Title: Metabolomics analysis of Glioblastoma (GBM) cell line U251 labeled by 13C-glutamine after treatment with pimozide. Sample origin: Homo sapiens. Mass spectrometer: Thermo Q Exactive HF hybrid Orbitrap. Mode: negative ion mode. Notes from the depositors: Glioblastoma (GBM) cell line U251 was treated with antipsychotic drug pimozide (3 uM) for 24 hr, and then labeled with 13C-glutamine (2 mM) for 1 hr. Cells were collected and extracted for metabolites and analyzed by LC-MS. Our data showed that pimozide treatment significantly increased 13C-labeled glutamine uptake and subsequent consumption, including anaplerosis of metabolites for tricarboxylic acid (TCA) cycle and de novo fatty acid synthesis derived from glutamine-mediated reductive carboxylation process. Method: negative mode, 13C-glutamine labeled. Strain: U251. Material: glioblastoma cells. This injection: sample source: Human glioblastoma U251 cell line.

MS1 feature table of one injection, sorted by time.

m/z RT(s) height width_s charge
267.016 349 2.8e5 4 -
305.044 349 2.7e5 12 -
338.943 349 2.3e5 3 1
208.028 349 2.3e5 3 -
310.001 349 2.2e5 3 -
246.993 349 2.0e5 3 1
225.989 349 1.9e5 5 -
261.965 349 1.7e5 4 -
356.993 349 1.6e5 4 -
207.049 349 3.5e5 4 -
196.028 349 2.0e5 3 -
136.892 349 9.3e5 10 -
324.913 349 6.9e5 4 1
208.934 349 5.7e5 3 -
165.019 349 4.3e5 13 -
210.931 349 2.9e5 3 -
227.985 349 2.7e5 4 -
245.947 349 3.3e5 13 -
135.895 349 3.1e5 10 -
229.937 350 2.1e5 12 -
262.962 350 6.3e5 4 -
232.932 350 5.3e5 12 -
326.910 350 4.9e5 4 1
297.026 350 1.7e5 4 -
132.900 350 1.5e5 6 -
170.997 350 2.3e5 4 -
155.866 350 7.7e5 9 -
152.002 350 2.4e5 3 -
153.868 350 1.2e6 9 -
235.072 351 2.0e5 2 -
154.869 351 1.5e5 8 -
157.863 351 1.4e5 8 -
270.911 351 1.4e5 3 -
196.811 352 2.7e5 3 -
260.815 352 6.0e5 4 -
319.826 352 3.7e5 3 1
297.822 352 2.9e5 6 -
367.864 352 2.4e5 3 -
329.856 352 1.6e5 3 -
174.839 352 1.6e5 3 -
223.839 352 1.5e5 3 -
196.877 352 1.4e5 3 -
203.799 352 1.3e5 3 -
221.842 352 8.3e5 4 -
193.815 352 7.3e5 3 -
164.836 352 5.6e5 4 -
179.841 352 3.9e5 3 -
327.859 352 2.0e5 3 -
293.880 352 1.8e5 3 -
349.853 352 1.7e5 4 1
169.834 352 1.2e6 2 -
132.868 352 6.1e5 3 -
172.842 352 1.7e5 3 -
173.829 352 1.6e5 2 -
157.037 353 1.3e6 3 1
167.837 353 8.8e5 2 -
171.831 353 5.9e5 2 -
232.853 353 3.5e5 3 -
234.851 353 2.5e5 3 -
177.845 353 1.8e5 3 -
405.837 353 3.4e5 3 1
291.882 353 2.9e5 3 -
181.838 353 2.6e5 3 -
333.799 353 2.4e5 5 1
299.819 353 2.2e5 5 -
403.841 353 1.9e5 3 -
334.882 353 1.9e5 3 -
336.878 353 1.5e5 3 -
200.805 353 1.4e5 3 -
261.812 353 1.2e6 3 -
369.860 353 4.9e5 4 -
335.796 353 2.7e5 4 1
136.863 353 2.2e5 4 -
134.865 353 6.0e5 3 -
371.857 353 2.8e5 4 1
228.980 354 2.3e5 7 -
299.022 354 1.4e5 5 1
219.078 354 3.5e5 17 1
227.985 354 1.8e5 5 -
209.045 354 1.8e5 5 -
262.962 355 4.0e5 5 -
232.932 355 3.4e5 6 -
142.982 355 2.4e5 38 -
290.928 355 3.1e5 3 -
167.018 355 7.0e5 4 -
176.056 355 3.7e5 4 -
292.925 355 2.9e5 3 -
303.967 355 1.4e5 3 -
304.962 356 2.9e5 4 1
276.017 356 2.4e5 3 -
198.074 356 1.3e5 3 -
302.966 356 7.2e5 3 -
189.039 356 7.0e5 3 -
207.049 356 4.4e5 3 1
226.075 356 3.4e5 3 1
267.016 356 2.9e5 4 -
210.931 356 2.6e5 4 -
229.937 356 1.5e5 10 -
187.043 356 6.2e5 54 -
195.013 356 2.1e5 4 -
329.021 356 1.6e5 3 -
148.011 357 1.6e5 49 -
98.972 358 1.5e5 54 -
124.991 358 2.4e5 3 -
358.883 358 1.5e5 5 -
315.833 358 7.4e5 2 -
256.821 358 5.1e5 3 -
356.881 358 3.3e5 5 -
354.881 358 2.3e5 8 -
350.882 358 2.2e5 4 -
353.882 358 2.1e5 9 -
260.815 358 1.6e5 3 -
355.882 358 1.5e5 5 -
221.842 359 2.3e5 3 -
118.924 359 1.6e5 5 -
317.830 359 5.4e5 2 1
258.818 359 4.9e5 3 -
253.826 359 4.1e5 3 -
219.845 359 3.8e5 3 -
169.834 359 3.5e5 2 -
167.837 359 2.7e5 2 -
171.831 359 1.8e5 2 -
174.955 359 1.5e5 52 -
261.812 359 2.8e5 3 -
221.902 359 1.8e5 3 -
293.855 359 1.8e5 2 -
295.852 359 1.6e5 3 -
221.028 359 1.8e5 6 -
215.936 359 3.4e5 8 -
137.986 359 3.0e5 8 -
218.962 359 2.2e5 55 -
187.942 360 6.5e5 11 1
72.993 360 2.2e5 6 -
105.019 360 1.4e5 12 -
299.070 361 3.3e5 3 1
143.952 361 3.4e5 7 -
287.957 361 2.4e5 8 -
341.000 362 6.3e5 7 -
305.046 362 1.6e5 13 -
265.018 362 7.5e5 8 -
233.048 362 2.3e5 73 -
169.931 362 1.7e5 7 -
333.949 362 1.3e5 5 -
232.939 362 2.8e5 7 1
263.022 363 9.4e5 8 -
172.958 363 5.7e5 49 -
71.014 363 3.4e5 8 -
236.987 363 2.7e5 10 -
329.021 363 3.7e5 4 1
166.051 363 2.6e5 7 -
189.039 363 5.6e5 3 1
226.075 363 3.0e5 3 -
193.017 363 8.6e5 57 -
207.049 363 3.3e5 4 -
276.017 363 2.0e5 3 -
116.007 363 1.8e5 7 -
155.002 364 3.3e5 43 -
131.091 364 7.3e5 3 1
332.949 364 4.6e5 6 -
308.991 364 2.2e5 4 -
329.953 364 1.5e5 5 -
292.925 364 1.5e5 2 -
290.928 364 1.7e5 1 -
315.833 365 1.7e5 2 -
253.826 365 7.4e5 3 -
260.815 365 2.8e5 3 -
261.872 365 2.0e5 2 -
317.830 365 1.4e5 2 -
295.852 365 9.9e5 2 1
293.855 365 9.7e5 3 -
256.822 365 8.3e5 3 -
258.818 365 8.0e5 3 -
219.845 365 5.4e5 3 -
221.902 365 3.5e5 3 -
221.842 365 3.4e5 3 -
327.859 365 1.5e5 2 -
329.856 365 1.4e5 1 -
182.871 366 1.8e5 2 -
179.841 367 1.1e6 7 -
256.058 367 5.3e5 6 -
183.834 367 2.6e5 5 -
181.837 367 8.4e5 7 -
197.067 367 1.8e5 4 -
258.056 367 1.8e5 3 -
151.061 368 3.5e5 4 -
130.051 369 1.7e5 5 -
189.035 369 3.4e5 2 -
265.018 369 5.8e5 2 -
354.881 369 2.0e5 2 -
187.037 370 9.2e5 4 -
340.999 370 4.0e5 3 -
346.976 370 1.7e5 3 -
231.931 370 6.2e5 3 -
136.863 370 3.0e5 4 -
205.839 370 1.3e6 6 -
304.962 370 3.3e5 2 -
356.881 370 2.7e5 1 -
236.988 370 2.6e5 2 -
209.833 371 4.1e5 5 -
166.975 371 1.8e5 4 -
